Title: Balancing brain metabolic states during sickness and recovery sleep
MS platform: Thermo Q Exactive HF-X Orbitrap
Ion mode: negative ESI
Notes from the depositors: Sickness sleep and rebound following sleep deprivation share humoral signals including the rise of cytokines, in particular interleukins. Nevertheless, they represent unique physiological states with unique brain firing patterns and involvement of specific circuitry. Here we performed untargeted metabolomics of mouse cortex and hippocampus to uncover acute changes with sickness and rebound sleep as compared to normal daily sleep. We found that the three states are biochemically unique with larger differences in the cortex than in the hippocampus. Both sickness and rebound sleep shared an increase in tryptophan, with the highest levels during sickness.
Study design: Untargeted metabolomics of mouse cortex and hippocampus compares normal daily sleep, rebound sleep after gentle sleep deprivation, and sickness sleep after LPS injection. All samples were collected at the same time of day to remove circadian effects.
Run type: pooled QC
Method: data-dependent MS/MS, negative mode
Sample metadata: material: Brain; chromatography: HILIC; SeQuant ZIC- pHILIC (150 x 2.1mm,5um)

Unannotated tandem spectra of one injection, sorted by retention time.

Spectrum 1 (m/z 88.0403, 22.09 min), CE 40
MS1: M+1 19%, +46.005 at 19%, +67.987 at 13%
#Peak m/z,rel. int.
88.0406,999
73.8069,177
50.1938,173

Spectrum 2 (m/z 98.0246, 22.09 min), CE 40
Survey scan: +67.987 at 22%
#Peak m/z,rel. int.
98.0247,999
59.1576,24
54.4760,23
72.7235,23

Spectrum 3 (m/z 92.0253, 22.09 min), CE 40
#Peak m/z,rel. int.
75.9902,999
74.9907,247
75.9942,154
60.9666,91
65.0143,70

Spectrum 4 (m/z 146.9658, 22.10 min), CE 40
#Peak m/z,rel. int.
61.9882,999
98.9455,29
142.5406,29
69.6521,25

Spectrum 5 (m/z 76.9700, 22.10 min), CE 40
#Peak m/z,rel. int.
76.9699,999
59.9850,78
59.9670,21
61.9639,15

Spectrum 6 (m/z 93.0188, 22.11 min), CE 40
#Peak m/z,rel. int.
74.9907,999
76.9876,705
73.0114,472
65.0395,292

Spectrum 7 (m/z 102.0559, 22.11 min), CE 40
#Peak m/z,rel. int.
102.0557,999
61.9882,821
73.0292,724
100.0398,175

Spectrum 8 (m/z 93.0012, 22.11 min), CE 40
#Peak m/z,rel. int.
74.9907,999
76.9876,676
93.0014,501
73.0114,455
65.0395,351

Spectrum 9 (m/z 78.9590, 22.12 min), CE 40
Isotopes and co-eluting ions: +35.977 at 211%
#Peak m/z,rel. int.
78.9590,999
62.9121,11

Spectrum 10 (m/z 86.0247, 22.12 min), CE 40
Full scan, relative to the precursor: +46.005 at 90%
#Peak m/z,rel. int.
85.9995,999
86.0248,371
86.0611,230

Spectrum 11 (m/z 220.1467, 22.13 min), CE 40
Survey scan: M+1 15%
#Peak m/z,rel. int.
220.1469,999
205.1234,264
148.0523,59
116.9285,19
55.0389,12
70.9062,10
55.0364,9
216.0349,7

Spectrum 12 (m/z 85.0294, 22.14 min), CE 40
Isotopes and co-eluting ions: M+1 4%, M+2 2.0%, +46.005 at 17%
#Peak m/z,rel. int.
85.0294,999
57.0345,47

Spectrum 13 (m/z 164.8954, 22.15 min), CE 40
#Peak m/z,rel. int.
149.0094,999
164.8955,485
121.0295,330
74.9908,97
91.0221,51
147.8928,41
93.0013,32

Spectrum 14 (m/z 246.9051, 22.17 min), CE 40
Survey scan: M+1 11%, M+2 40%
#Peak m/z,rel. int.
246.9051,999
212.0139,27
154.9965,27
51.9332,25

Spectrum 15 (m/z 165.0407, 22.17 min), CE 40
#Peak m/z,rel. int.
149.0094,999
79.9573,368
121.0294,326
165.0412,242
74.9906,68
91.0218,41
147.8925,40
93.0013,30
150.0099,27
137.0241,23

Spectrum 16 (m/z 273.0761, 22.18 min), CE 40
#Peak m/z,rel. int.
116.9284,999
61.9882,492
81.0632,25

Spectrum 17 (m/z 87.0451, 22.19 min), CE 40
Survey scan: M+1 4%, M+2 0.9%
#Peak m/z,rel. int.
87.0450,999
78.9590,17

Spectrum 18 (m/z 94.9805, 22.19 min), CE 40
#Peak m/z,rel. int.
77.9695,999
78.9591,93

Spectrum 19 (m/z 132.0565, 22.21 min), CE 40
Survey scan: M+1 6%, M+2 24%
#Peak m/z,rel. int.
88.0403,999
132.0569,189

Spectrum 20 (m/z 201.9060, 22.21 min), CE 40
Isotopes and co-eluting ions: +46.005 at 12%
#Peak m/z,rel. int.
116.9285,999
99.9256,45
61.9880,23
50.2778,21
72.8358,20

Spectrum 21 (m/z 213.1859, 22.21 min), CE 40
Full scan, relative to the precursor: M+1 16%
#Peak m/z,rel. int.
213.1861,999
188.1658,37

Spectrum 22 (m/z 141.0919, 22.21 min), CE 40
#Peak m/z,rel. int.
141.0920,999
98.0241,82

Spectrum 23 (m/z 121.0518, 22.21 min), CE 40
#Peak m/z,rel. int.
93.0345,999
77.0395,85
121.0510,45
103.0722,31
98.0511,31

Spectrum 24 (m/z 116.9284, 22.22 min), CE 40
#Peak m/z,rel. int.
100.9258,999
76.0975,22

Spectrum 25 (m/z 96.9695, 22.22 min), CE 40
#Peak m/z,rel. int.
78.9590,999
78.9666,237
96.9694,191

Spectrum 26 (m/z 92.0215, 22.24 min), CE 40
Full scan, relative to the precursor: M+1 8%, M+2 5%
#Peak m/z,rel. int.
75.9902,999
74.9907,229
75.9942,150
92.0216,130
65.0143,107
60.9667,75
59.9671,55
51.0340,22
86.9153,21

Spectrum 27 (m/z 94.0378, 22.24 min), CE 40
#Peak m/z,rel. int.
94.0377,999
76.9700,422
66.0349,92
75.9902,34
68.9897,12

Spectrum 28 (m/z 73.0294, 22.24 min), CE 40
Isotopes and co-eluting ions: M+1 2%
#Peak m/z,rel. int.
73.0294,999
72.9931,23

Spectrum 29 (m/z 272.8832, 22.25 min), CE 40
#Peak m/z,rel. int.
116.9285,999
61.9882,317
272.8825,261
232.7795,35
254.8717,33
228.8690,28
99.9258,26
75.0143,21

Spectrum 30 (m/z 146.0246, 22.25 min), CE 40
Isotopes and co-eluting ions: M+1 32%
#Peak m/z,rel. int.
146.0247,999
61.9882,308
101.9244,36
